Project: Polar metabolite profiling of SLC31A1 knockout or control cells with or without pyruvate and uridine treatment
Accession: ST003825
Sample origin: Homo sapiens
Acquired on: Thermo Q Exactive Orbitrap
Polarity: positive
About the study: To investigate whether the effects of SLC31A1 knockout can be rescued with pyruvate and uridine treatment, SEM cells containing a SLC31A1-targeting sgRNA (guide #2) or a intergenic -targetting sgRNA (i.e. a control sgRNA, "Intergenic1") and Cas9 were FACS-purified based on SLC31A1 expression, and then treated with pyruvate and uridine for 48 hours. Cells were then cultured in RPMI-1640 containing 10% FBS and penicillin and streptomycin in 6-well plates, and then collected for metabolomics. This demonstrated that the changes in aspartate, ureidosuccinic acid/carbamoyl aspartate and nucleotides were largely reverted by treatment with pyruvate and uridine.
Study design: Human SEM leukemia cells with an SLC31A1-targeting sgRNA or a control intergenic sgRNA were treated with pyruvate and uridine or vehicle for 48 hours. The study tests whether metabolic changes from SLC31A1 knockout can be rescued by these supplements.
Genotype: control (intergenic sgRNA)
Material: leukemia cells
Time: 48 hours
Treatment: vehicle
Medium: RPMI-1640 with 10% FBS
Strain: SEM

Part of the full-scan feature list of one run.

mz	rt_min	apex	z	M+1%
446.979	3.37	5.0e6	-	-
113.071	3.37	9.1e5	1	6
127.087	3.39	5.7e5	-	-
232.154	3.44	1.3e6	1	13
83.060	3.44	1.1e6	-	-
841.940	3.49	5.2e5	-	-
445.976	3.52	2.9e7	-	-
447.971	3.52	3.7e6	1	17
213.087	3.64	1.8e6	1	12
172.060	3.66	9.3e5	1	8
180.087	3.74	3.2e6	1	6
130.050	3.81	5.4e5	-	-
257.077	3.86	3.2e7	1	11
343.112	3.86	4.3e6	1	15
74.060	3.86	5.4e5	-	-
130.050	3.91	8.8e5	1	7
157.097	3.91	4.5e5	1	9
143.081	3.93	2.1e6	-	-
136.062	4.06	2.5e6	1	7
143.081	4.06	2.0e6	1	8
83.060	4.06	1.0e6	-	-
89.996	4.06	4.5e5	-	-
148.060	4.08	6.7e5	-	-
289.055	4.18	5.4e6	1	13
114.066	4.20	1.0e6	1	4
117.085	4.23	5.6e5	1	5
83.060	4.42	8.9e5	-	-
148.060	4.47	2.2e6	1	6
120.066	4.67	5.7e5	-	-
166.086	4.70	7.0e6	1	10
120.081	4.70	2.6e6	1	6
176.113	4.72	8.2e6	-	-
129.105	4.72	4.2e6	-	-
201.087	4.72	1.0e6	1	8
186.076	4.72	5.8e5	1	10
175.110	4.74	6.0e5	-	-
202.071	4.82	1.1e6	1	11
83.060	4.82	9.0e5	-	-
414.004	4.94	5.3e7	1	17
809.973	4.94	1.5e7	1	36
378.967	4.94	7.7e5	1	13
89.997	4.94	7.3e5	-	-
220.118	5.02	3.9e6	1	11
173.092	5.04	2.4e6	1	8
83.060	5.11	9.6e5	-	-
353.115	5.11	9.2e5	1	18
129.105	5.14	1.8e6	-	-
415.097	5.16	2.1e6	1	18
431.091	5.16	1.3e6	1	18
144.982	5.16	6.6e5	1	4
438.059	5.16	6.0e5	1	20
158.117	5.16	4.4e5	-	-
301.048	5.19	3.2e6	1	12
132.102	5.26	1.7e7	1	7
139.119	5.26	8.1e6	-	-
192.087	5.26	1.5e6	1	9
127.061	5.31	5.8e5	-	-
283.038	5.34	5.4e5	-	-
83.060	5.43	9.8e5	-	-
204.123	5.46	1.8e6	1	10
263.076	5.48	1.7e6	-	-
245.065	5.48	7.6e5	1	12
83.060	5.51	1.0e6	-	-
86.096	5.61	3.3e6	1	7
118.086	5.66	2.4e7	1	0
119.090	5.66	1.4e6	1	8
92.110	5.66	1.2e6	-	-
86.096	5.70	4.1e6	1	6
83.060	5.70	1.1e6	-	-
231.097	5.73	1.9e6	-	-
102.055	5.83	1.3e7	1	4
121.069	5.85	5.9e5	-	-
138.076	5.90	4.6e5	-	-
102.055	5.95	2.0e7	1	4
150.058	5.95	3.4e6	-	-
120.065	5.97	1.8e7	-	-
83.060	5.97	1.2e6	-	-
516.037	5.97	5.1e5	1	24
143.081	6.00	1.1e6	-	-
188.071	6.02	2.1e6	1	12
102.055	6.05	1.9e7	-	-
203.103	6.05	7.0e6	1	9
138.049	6.07	2.2e6	-	-
133.032	6.07	1.6e6	-	-
156.072	6.10	6.6e6	-	-
150.058	6.10	4.0e6	1	7
548.010	6.10	5.5e5	1	21
103.058	6.17	8.5e5	-	-
119.081	6.20	6.4e5	1	6
184.108	6.22	8.2e5	1	9
141.066	6.22	7.1e5	1	6
159.076	6.22	6.1e5	-	-
83.060	6.37	9.5e5	-	-
118.123	6.42	1.4e6	1	7
134.081	6.57	1.3e6	1	7
418.960	6.67	1.2e6	1	17
83.060	6.67	9.3e5	-	-
202.119	6.67	5.6e5	-	-
814.928	6.72	1.3e6	1	37
158.154	6.72	9.5e5	1	10
